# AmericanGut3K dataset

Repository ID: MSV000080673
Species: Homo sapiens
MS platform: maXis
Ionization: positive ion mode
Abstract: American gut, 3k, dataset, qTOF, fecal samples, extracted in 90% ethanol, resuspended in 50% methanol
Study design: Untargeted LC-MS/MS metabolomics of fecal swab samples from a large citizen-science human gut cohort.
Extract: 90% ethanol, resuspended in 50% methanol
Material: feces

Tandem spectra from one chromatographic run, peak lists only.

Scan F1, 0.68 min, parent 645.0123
645.004:100 505.970:59 83.020:47 624.505:44 387.747:40 330.908:37 488.160:34 343.150:30 463.044:27 629.007:27 155.899:26 286.749:26 352.819:26 323.235:25 431.949:25 584.979:23 594.614:23

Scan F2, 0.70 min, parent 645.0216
645.030:100 198.958:54 642.962:53 549.053:51 289.944:49 522.772:47 554.829:44 444.084:43 200.937:39 545.983:39 316.760:34 394.038:33 595.945:33 357.892:31 535.049:31 573.807:31 371.976:30 368.819:29

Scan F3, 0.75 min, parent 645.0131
322.988:100 321.992:83 464.003:74 641.769:71 515.117:69 602.441:64 373.995:62 498.741:62 228.892:60 290.932:60 623.997:57 639.944:55 188.062:52 266.958:52 554.931:52 319.804:48 551.885:48 580.944:48

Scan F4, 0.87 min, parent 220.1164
220.116:100 90.055:30 202.108:26 184.092:10 84.009:7 196.948:7 214.957:6 196.918:6 143.016:6 208.921:5 100.999:5 172.096:5 217.102:5 205.195:5 163.034:4 171.991:3

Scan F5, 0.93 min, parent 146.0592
146.057:100 128.047:36 118.064:22 133.056:13 134.031:11 122.018:10 120.002:9 104.009:8 128.016:8 125.961:5 128.949:5

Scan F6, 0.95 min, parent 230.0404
112.077:100 206.006:86 212.182:81 224.952:78 159.971:73 166.045:73 130.085:62 174.918:62 210.994:57

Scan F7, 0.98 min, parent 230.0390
230.043:100 211.907:37 211.135:36 175.119:23 188.889:22 209.039:22 163.964:21 169.084:21 142.018:20 212.026:19 172.921:17 161.047:16 200.921:16 212.107:15 216.041:14 79.020:13

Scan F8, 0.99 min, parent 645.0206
645.011:100 511.411:61 514.051:61 606.480:45 142.073:43 346.039:43 263.146:40 602.049:40 416.973:37 641.083:37 119.002:36 561.438:36 403.928:34 325.804:33 574.005:33 309.954:31 228.081:28 385.162:28

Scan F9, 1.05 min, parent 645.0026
577.250:100 422.352:84 622.035:80 474.879:73 493.804:59 221.073:55 277.178:52 431.047:52 540.806:52 219.117:50 641.517:50 497.896:48 585.154:48 360.207:45 499.429:45 358.847:43 520.130:41 515.060:39

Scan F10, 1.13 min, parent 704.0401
644.010:100 645.044:11 622.878:11 645.010:11 212.912:9 238.920:8 515.010:8 644.709:8 646.048:8 576.520:8 581.998:8 433.792:7 439.276:7 629.751:7 629.831:7 641.004:6 519.013:5

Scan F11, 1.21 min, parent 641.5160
489.483:100 139.039:87 548.287:85 451.461:82 244.935:74 525.032:72 494.707:69 506.761:67 337.209:64 480.934:64 275.788:62 635.613:62 599.039:59 475.479:56 441.412:49 603.018:49 637.973:49 268.921:46

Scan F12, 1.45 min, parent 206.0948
188.071:100 146.059:49 121.100:13 144.082:12 189.071:12 160.923:6 132.084:6 164.960:5 147.069:4 182.954:4 199.938:4 99.989:4 159.034:4 118.064:4

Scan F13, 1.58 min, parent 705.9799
644.005:100 705.982:13 644.998:13 522.309:11 84.082:9 540.023:8 603.722:8 645.959:8 666.932:7 615.237:6 423.128:6 512.055:6 604.086:6 609.112:6 254.927:5 362.759:5 441.043:5 604.829:5

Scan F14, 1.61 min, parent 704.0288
644.006:100 616.874:15 615.773:12 518.007:10 643.798:10 117.068:9 311.886:8 627.832:8 510.051:8 485.948:7 611.729:7 645.016:7 477.286:7 663.764:7 685.970:7 84.909:6 644.969:6 437.978:5

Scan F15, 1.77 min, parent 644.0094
644.014:100 641.012:15 602.019:12 591.188:9 582.042:8 296.944:7 464.143:7 532.368:7 642.001:7 428.051:7 331.217:6 536.119:6 247.920:6 547.023:6 422.924:6 508.844:5 544.289:5 364.040:5

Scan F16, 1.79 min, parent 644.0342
573.480:100 640.989:81 254.969:65 249.046:63 568.043:61 298.096:56 465.160:56 602.017:54 444.713:50 545.735:50 576.745:50 579.587:46 527.112:44 312.922:43 591.823:41 468.838:39 564.941:37 598.959:37

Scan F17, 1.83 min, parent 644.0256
644.016:100 640.995:16 104.959:11 577.936:9 563.848:9 582.025:9 352.904:8 454.010:8 466.958:8 623.697:8 424.837:8 565.003:8 445.197:8 402.888:7 619.701:7 563.235:7 245.910:6 248.977:6

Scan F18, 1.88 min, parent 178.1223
178.121:100 119.047:16 84.962:12 112.994:9 91.055:8 101.001:8 117.061:6 141.967:6 150.009:6 133.017:5 128.948:5 114.969:5

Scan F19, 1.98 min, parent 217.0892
144.079:100 202.099:60 161.132:47 145.082:40 146.174:37 190.047:31 207.046:26

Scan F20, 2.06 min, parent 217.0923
144.081:100 84.960:22 153.090:16 132.083:13 143.994:10 212.081:10

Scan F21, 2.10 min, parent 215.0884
215.091:100 129.983:15 133.084:9 166.006:8 84.959:8 198.019:7 100.990:6

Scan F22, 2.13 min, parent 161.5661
139.049:100 126.045:56 145.016:56 142.999:27 100.034:21 119.001:18 116.062:16 148.057:16 115.955:14 155.018:11

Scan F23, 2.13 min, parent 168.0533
168.054:100 84.959:51 117.039:19 155.047:14 143.996:14 140.067:10 149.013:10 126.967:10 139.046:10 135.052:9 150.055:9 95.031:8 148.054:8 86.963:8 102.971:8 118.998:7 109.089:7 125.987:7

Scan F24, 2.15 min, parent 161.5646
139.052:100 135.049:46 100.991:38 145.019:23 126.041:22 113.036:19 138.042:18 150.054:17 152.181:17 104.031:15 119.001:12 98.974:11 131.004:11 139.982:11

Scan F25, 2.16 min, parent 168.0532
168.053:100 126.043:13 139.054:12 84.959:11 125.985:10 159.033:4 148.056:4 163.020:4 100.027:3 137.959:3 155.049:3 162.009:3 150.057:3 143.992:2 146.040:2 135.043:2 126.959:2 109.100:2

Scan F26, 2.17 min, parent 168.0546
168.054:100 126.043:38 139.053:27 84.961:18 143.996:17 114.966:15 148.057:11 141.979:11 163.031:11 122.043:11 158.035:10 125.023:10 157.015:9 146.038:9 155.048:8 156.050:8 89.063:8 117.071:8

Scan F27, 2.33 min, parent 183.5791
161.065:100 139.052:25 148.058:24 141.960:20 181.034:14 113.961:13 162.062:11 113.038:9 137.018:8 152.059:8 159.964:7 163.025:7 163.063:6 139.907:6 142.998:6 157.013:6 77.037:6 99.004:6

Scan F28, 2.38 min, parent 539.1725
539.180:100 537.184:12 332.948:12 338.121:12 487.276:12 177.058:11 381.080:11 519.535:11 193.069:10 321.020:10 326.971:10 341.926:10 419.236:10 375.202:9 489.437:9 211.043:8 365.139:8 458.939:8

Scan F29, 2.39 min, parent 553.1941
553.192:100 533.185:15 239.082:14 369.140:12 260.893:12 342.136:12 269.953:10 468.812:9 249.951:9 300.914:9 467.241:8 482.051:8 478.828:7 221.076:7 530.889:7 277.075:6 547.994:6 515.786:6

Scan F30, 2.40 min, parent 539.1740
539.174:100 421.228:16 140.070:10 292.043:9 537.208:9 283.913:8 272.885:8 366.102:6 487.047:6 302.952:6 362.128:6 426.744:6 435.988:6 251.082:6 189.109:5 196.023:5 375.202:5 186.085:5

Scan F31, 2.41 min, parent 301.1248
301.124:100 298.056:11 128.076:8 120.079:8 242.043:7 81.069:7 169.080:7 232.923:7 176.894:7 214.910:6 209.072:6 147.111:5 257.032:5 164.977:5 223.133:5 247.167:5 132.051:5 173.096:5

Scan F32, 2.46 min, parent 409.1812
409.184:100 407.190:47 140.066:4 340.964:3 407.136:3 251.082:3 234.144:3 362.922:3 383.977:2 277.096:2 379.007:2 172.056:2 343.196:2 154.983:2 350.182:2 379.115:2 357.227:2 218.000:2

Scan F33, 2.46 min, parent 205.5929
183.077:100 161.065:46 139.051:26 189.041:18 145.018:12 163.024:9 117.038:8 156.007:8 182.007:8 189.998:6 191.010:6 135.049:5 175.979:5 140.014:4 166.073:4 139.011:4 143.006:4 162.064:4

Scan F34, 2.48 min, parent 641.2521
371.226:100 133.084:21 271.029:18 372.230:17 89.061:17 156.011:16 177.110:5 273.026:5 325.786:3 403.044:3 180.924:3 373.226:3 425.052:3 639.018:3 493.251:2 219.034:2 594.165:2 312.216:2

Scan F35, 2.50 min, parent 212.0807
212.081:100 183.080:15 163.025:13 139.051:9 148.049:8 145.014:8 143.992:7 203.072:7 146.037:7 151.112:6 195.134:6 195.050:6 203.990:5 152.935:5

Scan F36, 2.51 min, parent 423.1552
421.167:100 423.155:67 251.081:6 163.029:6 363.153:5 207.053:5 225.869:5 215.087:5 234.062:4 308.014:4 159.031:4 406.163:4 421.068:4 131.050:3 181.037:3 239.078:3 120.968:3 221.062:3

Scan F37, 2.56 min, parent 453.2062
453.208:100 451.217:73 321.126:8 307.110:4 315.119:4 323.283:4 424.157:4 240.966:4 336.157:4 254.037:4 270.006:3 298.210:3 390.829:3 207.162:3 259.088:3 359.249:3 377.264:3 189.043:2

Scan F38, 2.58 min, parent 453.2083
453.210:100 451.215:32 355.236:4 375.204:3 186.058:2 392.952:2 157.015:2 332.090:2 423.142:2 176.999:2 283.027:2 315.127:2 201.169:2 395.960:2 451.055:2 234.933:2 366.973:2 407.065:2

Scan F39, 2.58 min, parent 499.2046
453.201:100 497.257:44 277.093:26 454.204:23 251.079:18 409.173:17 189.043:12 163.026:7 207.054:7 480.247:7 464.210:6 496.154:6 481.227:6 457.393:5 474.995:5 499.211:5 87.052:5 217.098:5

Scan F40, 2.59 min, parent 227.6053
205.089:100 207.053:88 139.046:50 148.056:26 189.154:26 183.069:23 163.010:20 163.028:20 100.991:19 161.059:19 205.118:17 187.023:15 208.069:14 139.072:13 89.060:12 98.987:12 182.067:12 218.927:11

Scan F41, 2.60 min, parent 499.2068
453.202:100 497.257:90 454.209:22 207.056:21 479.246:18 225.067:14 454.165:13 145.018:12 234.951:12 410.169:11 127.989:11 173.972:10 451.471:10 435.217:10 283.006:9 239.049:9 473.004:9 455.201:8

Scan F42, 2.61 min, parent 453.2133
451.216:100 393.209:10 453.216:9

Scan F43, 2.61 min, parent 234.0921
234.093:100 161.064:17 195.052:13 146.043:12 189.045:10 205.095:9 207.053:9 204.076:8 140.051:8 190.066:8 194.945:8 183.055:7 179.070:7 155.046:6 157.122:6 203.073:6 223.084:6 187.051:5

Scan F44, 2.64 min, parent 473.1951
473.193:100 471.172:10 151.033:10 335.231:9 209.079:9 371.169:8 220.100:8 177.092:7 327.995:7 300.121:7 121.083:7 348.859:6 427.224:6 471.210:6 159.073:5 233.056:5 331.026:5 369.989:5

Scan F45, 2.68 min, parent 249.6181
227.103:100 233.067:55 205.090:50 207.055:47 163.028:38 161.066:28 189.042:26 183.076:22 218.101:19 174.072:18 145.016:14 139.050:12 100.990:8 178.920:8 118.048:8 181.040:8 207.088:8 152.158:7

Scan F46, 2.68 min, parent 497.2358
497.234:100 495.242:39 262.115:2 495.125:2 305.162:2 482.254:2 437.237:2 448.930:2 216.147:2 410.162:2 301.093:2 274.098:1 330.814:1 421.909:1 479.202:1 495.012:1 205.023:1 456.145:1

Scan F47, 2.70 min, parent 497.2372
495.240:100 497.235:29 437.240:12 438.237:4

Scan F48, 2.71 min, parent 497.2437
495.241:100 437.235:12 497.240:9 438.240:2

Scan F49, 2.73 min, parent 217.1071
217.104:100 155.070:15 174.082:14 173.078:11 207.031:9 133.931:8 129.050:7 101.050:7 199.095:7 89.058:7 134.894:6 111.044:6 134.937:5 104.958:5 110.927:5

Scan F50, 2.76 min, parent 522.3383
503.306:100 520.332:93 133.085:46 89.059:43 504.310:25 177.111:21 221.137:6 505.312:6 522.338:6 87.044:4 265.164:3 459.280:3 134.088:3 90.062:3 309.190:2 415.256:2

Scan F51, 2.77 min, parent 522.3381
503.306:100 520.332:85 133.085:38 89.059:38 504.309:20 177.111:19 221.137:7 505.312:5 522.338:5 87.043:4 265.164:4 134.089:3 309.190:3 459.277:3 283.174:2 353.216:2

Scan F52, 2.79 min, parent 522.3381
503.306:100 520.333:91 133.085:38 89.059:37 504.310:22 177.111:20 221.138:7 522.338:6 505.313:5 309.192:3 265.163:3 87.044:3 134.090:3 459.280:3 415.255:2 90.063:2

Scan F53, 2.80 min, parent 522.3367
503.306:100 520.333:88 89.059:42 133.085:41 504.309:23 177.112:19 505.311:6 221.137:5 522.338:4 459.281:3 87.043:3 265.168:3 131.069:3 309.189:2 134.090:2 175.096:2

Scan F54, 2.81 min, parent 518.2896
503.306:100 133.085:41 89.059:33 177.110:19 504.307:13 221.137:8 103.038:4 87.043:4 309.187:4 175.094:3 265.166:3 191.090:3 353.219:3 459.277:3 131.069:2 397.237:2 235.117:2 415.252:2

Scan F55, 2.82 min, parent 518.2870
503.307:100 133.086:52 89.059:39 177.112:23 504.310:14 221.139:9 103.037:7 87.044:5 265.165:5 309.191:4 235.116:4 415.244:4 131.069:3 283.176:3 371.231:3 459.278:3 134.087:2 191.099:2

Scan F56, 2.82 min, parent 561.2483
561.248:100 339.870:7 105.050:6 221.017:5 253.080:5 559.251:5 115.054:5 338.192:5 161.064:5 215.083:5 455.134:5 466.772:4 508.864:4 195.057:4 325.012:4 529.406:4 338.927:4 290.150:4

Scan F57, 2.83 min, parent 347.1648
347.170:100 297.886:10 152.078:10 240.104:10 310.047:9 85.100:8 303.025:7 319.017:7 329.132:6 345.146:6 164.921:5 225.106:5 276.858:5 310.077:5 287.077:5 301.105:5 219.034:4 335.059:4

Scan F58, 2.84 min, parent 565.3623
547.332:100 565.363:43 89.059:35 133.085:35 548.336:26 177.111:19 549.341:7 221.136:6 265.162:5 87.043:5 503.307:3 131.070:3 309.190:3 134.089:2

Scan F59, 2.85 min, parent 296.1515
296.152:100 294.146:31 193.065:19 117.068:15 205.994:12 141.044:10 169.103:10 163.060:9 174.077:9 118.991:8 219.102:8 279.236:8 207.058:8 243.104:8 249.103:8 250.900:8 176.057:7 206.095:7

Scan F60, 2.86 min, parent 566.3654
564.359:100 547.333:64 133.085:24 89.059:23 548.336:17 177.111:12 566.363:7 221.137:4 549.341:3 265.163:2 309.188:2

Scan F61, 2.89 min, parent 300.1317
300.133:100 251.078:18 168.053:16 277.003:14 227.095:13 161.031:13 229.100:11 119.050:10 181.066:10 137.051:9 154.081:9 193.137:9 277.106:9 282.834:9 240.111:8 79.055:8 142.996:8 273.996:8

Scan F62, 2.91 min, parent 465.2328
465.232:100 417.089:11 189.044:9 291.044:8 389.934:8 137.095:8 457.210:7 286.050:7 95.087:6 439.847:6 249.132:6 317.943:6 407.185:6 413.000:6 322.981:6 334.181:6 231.098:5 420.045:5

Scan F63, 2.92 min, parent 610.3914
608.385:100 591.358:44 89.059:23 133.085:21 592.361:13 177.111:10 610.390:7 221.136:3 593.364:2

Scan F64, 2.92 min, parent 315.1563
315.156:100 293.144:13 251.078:8 133.086:8 233.071:7 207.055:6 166.090:6 144.078:6 189.042:5 271.127:5 163.026:5 177.120:5 89.061:4 148.056:4 277.096:4 174.071:3 240.113:3 188.104:3

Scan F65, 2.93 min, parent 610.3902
608.385:100 591.358:44 133.085:17 89.059:16 592.361:12 177.111:9 610.393:7 221.137:3 593.363:3

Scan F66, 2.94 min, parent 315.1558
315.156:100 293.141:10 89.060:9 207.054:5 133.084:4 163.025:4 249.118:4 251.078:4 277.095:3 233.070:3 189.042:3 218.099:2 240.108:2 196.088:2 166.089:2 262.127:2 271.125:2 144.078:2

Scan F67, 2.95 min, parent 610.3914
608.385:100 591.357:43 133.085:27 89.059:23 592.362:11 177.111:10 610.391:9 593.365:4 221.137:3 131.070:3 87.043:2

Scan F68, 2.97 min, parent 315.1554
315.155:100 293.143:9 133.085:7 89.061:7 271.128:4 278.099:4 277.089:4 251.078:4 139.048:4 189.050:4 166.088:4 177.109:3 283.174:3 297.233:3 288.007:3 299.266:3 159.968:3 144.076:3

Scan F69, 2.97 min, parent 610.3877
608.386:100 591.358:54 133.085:27 89.059:20 592.360:12 610.389:8 177.111:7 593.369:4 134.087:3 87.044:3 221.135:3 309.189:2

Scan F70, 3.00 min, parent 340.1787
340.179:100 338.169:6 133.087:4 89.060:3 337.670:1 134.090:1 233.131:1 127.950:1 90.061:1 210.114:1 282.103:1 163.022:1 171.078:1 224.096:1 307.673:1 85.025:1 215.094:1 144.068:1

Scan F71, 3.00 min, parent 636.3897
133.085:100 89.059:61 177.111:44 636.387:32 221.136:13 265.165:10 134.089:10 87.043:8 353.218:8 175.097:7 591.364:5 397.233:4 441.268:4 178.115:4 107.074:3 486.302:3 222.137:3 177.089:3

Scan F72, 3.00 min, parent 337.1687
337.169:100 89.058:18 133.085:15 166.090:12 188.104:11 177.111:11 210.117:9 315.156:7 144.077:6 207.053:5 254.143:4 277.096:4 329.184:4 161.067:4 251.077:3 318.202:3 233.067:3 232.128:3

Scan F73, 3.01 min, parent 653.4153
653.415:100 635.385:95 133.085:53 89.059:48 636.389:35 177.112:22 637.391:7 221.138:6 87.043:5 309.192:4 131.068:4 90.063:3 134.088:3 353.217:2 265.163:2 591.360:2 175.093:2 397.244:2

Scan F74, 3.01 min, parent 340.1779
340.178:100 338.171:5 133.084:3 89.061:3 338.672:2 144.071:2 111.044:2 329.691:1 337.668:1 210.123:1 219.094:1 217.105:1 276.922:1 316.175:1 134.089:1 135.108:1 188.072:1 315.162:1
